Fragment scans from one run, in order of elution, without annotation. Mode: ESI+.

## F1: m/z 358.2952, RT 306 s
55.055 4
56.050 6
57.071 5
60.045 100
67.055 10
69.070 7
72.045 4
74.061 10
79.055 4
80.050 8
81.070 15
83.086 7
91.054 2
93.070 5
94.065 5
95.086 15
97.101 5
102.055 26
105.070 4
107.086 6
109.101 8
119.085 4
121.101 7
133.102 4
156.037 2
262.252 11
280.263 12
298.274 5

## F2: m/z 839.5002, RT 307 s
65.885 1
65.888 1
285.213 1
296.160 1
309.193 1
372.227 1
408.258 2
457.278 1
472.289 3
518.295 40
519.296 7
561.337 1
573.337 9
574.345 1
585.341 3
601.330 12
602.334 1
627.383 5
628.383 1
632.375 20
633.380 5
645.396 10
646.399 1
712.439 10
713.428 1
811.508 21
812.511 7
839.499 100

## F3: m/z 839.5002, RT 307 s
309.190 3
395.228 5
408.260 2
472.287 3
518.294 67
518.370 3
519.299 24
520.306 2
544.314 2
573.336 15
574.341 8
585.346 3
601.334 14
602.336 7
627.386 9
628.387 5
632.372 29
633.380 13
634.384 2
645.390 11
646.401 7
712.436 11
713.438 3
741.426 2
811.501 26
812.509 22
813.509 2
839.499 100

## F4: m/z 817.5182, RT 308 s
58.066 2
84.081 2
100.040 2
100.112 100
101.116 3
128.107 4
129.066 2
156.102 3
225.123 2
256.165 11
308.197 12
335.207 2
336.191 7
383.266 2
407.265 12
408.267 2
435.258 3
436.257 2

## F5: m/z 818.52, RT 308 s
58.066 2
64.087 4
84.081 3
86.097 1
100.040 2
100.112 100
101.116 8
128.107 5
129.066 2
156.102 2
157.134 1
225.123 2
228.171 1
256.165 10
257.168 2
308.196 11
309.199 3
335.208 1
336.191 6
337.193 2
383.265 2
407.265 10
408.270 3
435.257 4
436.257 2

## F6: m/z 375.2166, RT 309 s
51.967 3
67.055 3
121.101 3
147.080 5
160.088 4
161.096 4
163.075 5
173.096 14
173.942 3
188.119 8
194.120 3
197.097 14
211.111 5
213.127 4
225.128 5
239.143 6
255.139 3
267.174 100
268.178 7
282.199 7
285.182 4
342.218 42
375.215 4

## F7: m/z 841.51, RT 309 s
68.884 4
127.943 4
184.014 4
326.809 4
395.228 5
455.257 5
518.292 42
519.296 64
520.298 17
574.336 16
575.341 5
601.333 4
602.331 18
628.380 7
633.378 30
634.375 9
646.390 18
713.436 7
740.422 4
749.226 4
812.510 44
813.502 17
841.506 100

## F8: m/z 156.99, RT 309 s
53.940 1
72.938 2
74.938 31
78.997 3
92.948 10
97.008 7
106.992 17
110.071 2
113.964 2
114.967 2
115.964 100
116.973 2
125.002 24
126.955 2
133.974 22
156.990 2

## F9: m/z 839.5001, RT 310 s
65.885 3
309.190 1
312.968 1
364.178 1
395.225 1
457.286 1
472.289 4
504.316 1
518.295 41
518.369 2
519.296 6
522.323 1
544.314 1
573.339 8
574.339 1
585.342 2
601.332 12
602.335 1
627.388 5
628.384 1
632.373 21
633.379 4
645.395 12
646.403 2
712.437 8
811.505 24
812.506 7
839.500 100

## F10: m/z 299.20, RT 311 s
60.045 6
69.070 6
81.070 7
95.086 8
107.086 6
109.101 9
111.081 8
123.117 25
135.080 20
147.080 6
160.088 6
163.075 100
173.096 15
185.096 5
187.112 10
188.119 10
197.096 33
199.112 9
201.127 6
203.107 6
211.112 15
213.127 34
214.134 7
215.108 6
225.127 9
239.143 7
267.174 41
299.200 26

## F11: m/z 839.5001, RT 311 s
197.938 2
244.928 2
349.217 2
395.227 2
429.281 3
436.037 2
518.294 66
519.298 23
573.338 12
574.339 2
580.029 2
585.333 3
601.334 19
602.335 3
627.383 7
628.390 3
632.374 23
633.380 11
645.396 15
646.396 7
712.435 17
713.438 10
725.190 2
739.451 2
811.509 26
811.654 3
812.503 16
839.499 100

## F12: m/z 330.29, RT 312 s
55.055 1
56.050 4
60.045 14
61.048 2
67.055 2
69.070 2
72.045 2
74.061 100
75.064 20
76.065 2
81.070 3
83.086 1
86.061 1
93.070 1
95.086 3
96.089 1
107.086 1
109.102 1
121.101 1
263.257 1
281.267 2

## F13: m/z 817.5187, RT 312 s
84.081 2
100.040 1
100.112 100
101.116 2
128.107 4
129.066 3
156.102 3
225.124 2
256.165 12
308.197 11
336.191 7
383.264 2
407.266 13
408.270 2
435.260 3
436.256 1

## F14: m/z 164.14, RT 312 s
55.935 2
72.938 20
81.070 1
90.948 9
99.948 2
100.025 2
107.086 2
113.964 74
114.966 1
115.943 2
123.955 1
131.974 20
133.953 2
135.080 1
135.104 1
140.973 1
164.143 100

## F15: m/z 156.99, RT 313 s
53.940 1
72.938 2
74.938 30
78.997 3
92.948 9
97.008 6
106.992 18
110.071 2
113.964 2
114.967 1
115.964 100
116.972 2
125.003 24
126.955 1
133.975 19
156.990 1

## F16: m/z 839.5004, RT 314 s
65.886 4
232.154 1
296.159 1
301.188 1
309.191 2
395.229 2
447.737 1
472.290 4
514.303 1
516.323 1
518.295 46
519.300 6
573.335 10
601.329 13
602.333 2
627.384 7
632.373 20
633.379 5
645.395 10
646.398 1
652.969 1
712.436 13
713.442 2
719.263 1
728.427 2
811.505 26
812.510 5
839.500 100

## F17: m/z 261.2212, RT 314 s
67.055 48
69.070 34
79.055 47
81.070 78
83.086 18
91.054 24
93.070 100
95.086 80
105.070 22
107.086 90
109.101 34
119.086 30
121.101 98
131.085 26
133.101 32
135.117 75
145.101 34
147.117 31
149.132 71
159.117 28
161.132 23
163.148 46
173.132 24
175.148 14
177.164 18
187.148 27
243.211 58
261.220 72

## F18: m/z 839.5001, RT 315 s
138.912 3
298.300 3
367.271 2
438.807 3
467.825 2
518.294 66
519.300 26
520.733 3
573.331 12
601.330 14
602.338 3
627.381 5
632.374 21
633.375 11
645.391 13
646.391 11
712.431 12
713.432 5
811.502 25
812.505 23
813.516 4
839.498 100

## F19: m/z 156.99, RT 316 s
55.055 2
69.070 6
72.938 2
74.938 31
78.997 3
81.070 3
92.948 10
93.070 3
95.086 2
97.008 7
97.065 2
97.101 3
106.992 17
110.071 2
113.964 2
114.967 1
115.964 100
116.973 2
121.101 3
125.002 22
126.955 1
133.975 20
139.112 2
156.991 2

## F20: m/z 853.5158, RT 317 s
152.916 2
340.851 2
465.111 2
532.309 41
533.314 7
576.356 2
587.355 9
615.350 8
641.399 3
646.387 16
647.401 3
659.409 11
712.430 12
825.521 23
826.525 7
853.516 100

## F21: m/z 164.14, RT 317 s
55.935 2
71.930 1
72.938 19
81.071 1
82.014 1
84.960 1
90.948 9
93.070 1
99.948 2
100.024 2
107.086 2
108.958 1
113.964 73
114.966 2
115.943 2
131.974 19
133.954 1
135.104 1
140.973 1
154.990 1
164.143 100

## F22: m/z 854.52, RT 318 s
63.885 34
104.944 2
249.233 3
296.160 3
386.194 2
422.273 3
446.232 2
469.269 2
532.311 61
533.315 21
576.345 3
585.338 3
587.349 12
588.354 4
615.343 12
616.349 8
641.399 10
642.401 5
646.390 21
647.391 10
659.411 15
660.409 5
710.950 3
712.433 10
713.437 10
825.518 27
826.524 23
854.519 100

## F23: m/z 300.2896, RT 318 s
55.055 1
56.050 2
57.070 15
58.066 39
60.045 2
67.055 2
69.070 3
70.066 1
71.086 13
81.070 6
83.086 3
85.102 9
93.070 2
95.086 5
100.076 2
104.071 61
121.102 2
156.062 1
174.099 2
201.128 2
211.112 2
212.114 2
213.127 3
214.133 2
252.268 6
264.268 2
282.277 11
300.289 100

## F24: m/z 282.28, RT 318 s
55.055 26
56.050 26
57.070 33
60.045 24
67.055 24
69.070 62
71.086 15
81.070 25
83.086 50
85.102 13
93.070 14
95.086 31
97.101 34
109.101 14
135.116 16
173.096 16
187.111 18
199.112 29
208.883 16
213.127 21
218.867 14
227.142 14
231.899 34
236.879 33
240.268 27
252.269 24
264.268 28
282.278 100

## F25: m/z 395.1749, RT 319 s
57.070 3
81.070 1
85.065 1
95.086 1
96.081 3
98.097 100
99.100 3
159.116 1
182.154 18
207.098 1
293.105 1
294.090 1
311.117 50
312.119 3
395.174 3

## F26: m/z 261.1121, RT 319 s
69.034 2
81.070 1
93.070 2
95.086 3
109.065 1
121.101 1
159.117 2
173.060 1
187.112 1
187.148 2
197.096 6
201.054 2
201.091 2
203.179 1
215.106 17
216.110 2
219.064 1
225.091 22
226.094 2
228.078 5
233.117 4
243.101 100
243.211 2
244.105 10
261.111 37

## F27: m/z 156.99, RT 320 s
53.940 1
72.938 2
74.938 31
78.997 3
92.948 11
97.008 7
106.992 16
110.071 2
113.964 1
114.967 1
115.964 100
116.973 2
125.002 22
126.955 2
133.974 20
156.991 1

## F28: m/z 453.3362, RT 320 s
81.070 41
93.070 24
95.086 66
105.070 43
107.086 66
109.101 45
119.086 70
121.101 52
123.117 24
131.085 19
133.101 62
135.117 34
145.101 52
147.117 36
149.132 20
159.116 53
161.132 37
163.148 25
173.132 28
175.148 42
177.164 34
187.148 61
189.163 93
201.163 100
203.179 21
213.163 33
215.179 36
219.174 37

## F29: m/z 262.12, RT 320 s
69.034 3
81.070 2
93.070 2
95.086 2
107.086 2
121.101 1
123.044 2
169.100 2
173.060 3
187.111 1
197.096 8
198.099 2
201.054 2
201.090 1
215.106 18
216.110 5
219.065 1
225.091 25
226.094 8
228.078 6
229.081 2
233.117 4
243.101 100
244.105 31
245.107 2

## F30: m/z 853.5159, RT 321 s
65.990 10
309.186 2
376.371 2
405.176 2
518.295 18
532.311 26
533.316 3
587.353 4
615.345 4
632.372 5
641.401 3
646.385 12
659.407 12
703.515 2
712.434 3
726.452 3
825.516 23
826.507 4
853.516 100

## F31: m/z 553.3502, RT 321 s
214.764 4
320.908 4
442.350 4
509.362 35
510.362 8
553.350 100

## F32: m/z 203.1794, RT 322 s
67.055 6
69.070 3
81.070 19
84.960 19
91.055 6
93.070 20
95.086 54
105.070 21
106.073 2
107.086 35
109.101 42
116.952 3
119.085 24
121.101 21
123.117 7
133.101 35
134.962 3
135.117 2
143.085 6
145.101 3
147.117 37
148.120 3
161.132 20
162.973 6
175.148 12
180.984 3
185.132 3
203.179 100

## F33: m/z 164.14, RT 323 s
55.935 2
72.938 19
81.070 1
89.940 1
90.948 7
93.070 2
99.948 2
100.025 1
107.086 2
113.964 70
115.943 2
119.086 1
121.101 2
131.974 18
133.953 2
135.104 1
140.972 1
164.143 100

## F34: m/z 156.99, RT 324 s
53.940 1
72.938 2
74.938 31
78.997 3
92.948 10
97.008 7
106.992 18
110.071 2
113.964 2
114.966 1
115.964 100
116.972 2
125.002 23
126.955 2
133.975 19
156.991 1

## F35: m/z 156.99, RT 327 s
63.930 1
72.938 1
74.938 30
78.998 2
92.948 11
97.008 6
106.992 14
110.072 1
113.964 1
114.965 1
115.964 100
116.973 2
125.003 19
133.975 19
156.990 1

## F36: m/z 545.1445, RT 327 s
414.071 7
415.078 5
426.070 3
427.081 26
428.087 10
429.100 19
430.111 5
438.071 3
441.098 17
442.103 6
444.084 14
445.091 29
446.094 4
453.098 7
455.075 8
456.083 18
457.085 3
459.107 100
460.112 21
469.089 2
470.099 22
471.107 41
472.080 8
487.102 56
488.106 9
502.126 8
503.132 3
545.143 10

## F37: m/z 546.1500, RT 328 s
414.072 12
415.079 12
426.073 5
427.081 36
428.086 21
429.099 25
430.107 12
439.078 5
441.098 18
442.102 11
444.081 12
445.091 37
446.095 14
453.099 7
455.074 7
456.083 26
457.088 8
459.107 100
460.111 59
461.116 8
470.099 24
471.107 48
472.107 21
487.102 64
488.106 28
502.126 8
503.128 7
546.146 5

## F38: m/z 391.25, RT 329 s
57.071 13
71.086 15
95.085 1
149.023 100
150.027 4
167.034 2
309.120 1
391.246 21

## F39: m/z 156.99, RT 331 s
72.938 1
74.938 31
78.997 2
92.948 10
97.008 5
106.992 13
110.071 2
113.964 1
114.967 1
115.964 100
116.972 2
125.002 17
133.975 19
156.991 1

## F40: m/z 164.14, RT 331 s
55.935 1
72.938 16
81.070 1
89.940 1
90.948 8
99.948 2
100.024 2
107.086 2
107.950 1
113.964 68
115.943 2
120.102 1
123.955 1
131.974 18
133.953 2
135.104 2
137.059 1
137.096 1
140.972 2
164.143 100

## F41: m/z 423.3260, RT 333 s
81.070 27
93.070 11
95.086 36
107.086 26
109.101 24
119.086 33
121.101 25
123.081 12
123.117 12
133.101 25
135.117 27
145.101 16
147.117 31
149.132 11
159.117 17
161.132 51
163.111 11
173.132 25
175.148 22
177.127 28
187.148 12
191.143 20
199.148 11
217.159 11
227.179 11
245.190 15
405.314 18
423.325 100

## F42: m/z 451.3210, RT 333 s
81.070 35
95.086 100
107.086 55
109.101 43
119.086 57
121.101 48
133.101 47
135.081 22
135.117 23
145.101 28
147.117 50
159.117 34
161.132 84
171.117 30
173.132 41
175.148 25
185.132 23
187.148 30
189.127 47
191.143 21
199.148 22
201.164 39
205.159 35
227.180 22
245.153 37
287.201 22
433.310 45
451.323 81

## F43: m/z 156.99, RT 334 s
72.938 1
74.938 30
78.997 2
92.948 10
97.008 6
106.992 13
110.071 2
113.964 1
114.967 1
115.964 100
116.973 3
125.003 17
126.956 1
133.975 21
156.990 1

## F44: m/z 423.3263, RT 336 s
64.091 25
64.095 36
81.070 44
93.070 26
95.086 74
107.086 64
109.101 49
119.086 58
121.101 60
123.117 32
133.101 47
135.117 50
145.101 30
147.117 61
159.117 39
161.132 71
171.117 22
173.132 47
175.148 37
177.127 38
185.133 25
187.148 35
189.164 25
201.163 38
213.163 22
215.180 22
227.179 20
423.324 100

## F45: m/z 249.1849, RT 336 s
57.071 30
119.086 1
137.060 15
175.112 2
193.122 100
194.126 9
203.881 2
226.929 1
249.185 54

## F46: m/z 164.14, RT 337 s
55.935 2
63.922 5
72.938 16
81.070 1
89.940 1
90.948 7
93.070 1
95.086 1
99.948 1
100.025 2
107.086 3
113.964 64
114.965 1
115.943 2
119.086 1
121.101 1
131.974 17
133.953 2
135.104 2
147.117 1
154.990 1
164.143 100

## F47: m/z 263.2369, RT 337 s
55.055 11
57.071 17
67.055 63
69.070 19
71.086 11
79.055 11
81.070 96
83.086 21
93.070 23
95.086 100
97.065 11
97.101 12
105.070 12
107.086 19
109.101 62
119.085 16
121.101 22
123.117 27
133.101 22
135.117 14
137.132 11
147.117 18
149.132 12
161.132 18
163.148 11
175.148 13
245.226 24
263.236 26

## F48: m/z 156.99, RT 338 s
72.938 2
74.938 30
78.998 2
92.948 11
97.008 4
106.992 11
110.072 1
113.964 1
114.967 1
115.964 100
116.972 2
125.003 15
133.975 21
156.990 2

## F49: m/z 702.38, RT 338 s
63.967 10
185.042 2
259.078 1
347.093 7
348.098 1
421.131 1
539.319 100
540.322 53
541.325 5
702.375 58

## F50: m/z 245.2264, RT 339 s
55.055 12
57.070 12
63.996 29
67.055 34
69.070 28
79.055 28
81.070 60
83.086 12
91.055 32
93.070 50
95.086 70
105.070 25
107.086 39
109.101 26
119.086 43
121.101 60
123.117 17
133.101 74
135.117 32
137.133 13
147.117 46
149.132 30
161.132 83
162.136 11
163.148 40
175.148 50
189.163 20
245.226 100

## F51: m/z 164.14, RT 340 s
55.935 1
72.938 16
81.070 1
84.960 1
90.948 7
99.948 2
100.025 3
107.086 2
113.964 65
115.943 2
121.101 1
131.974 17
133.953 1
135.104 1
140.973 1
154.990 1
164.143 100

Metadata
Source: Euphorbiaceae
MS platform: Q-Exactive Plus
Preparation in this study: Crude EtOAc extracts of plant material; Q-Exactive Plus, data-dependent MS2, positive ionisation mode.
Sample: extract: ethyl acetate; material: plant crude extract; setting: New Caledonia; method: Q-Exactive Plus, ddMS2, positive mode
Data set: New Caledonian Euphorbiaceae part1
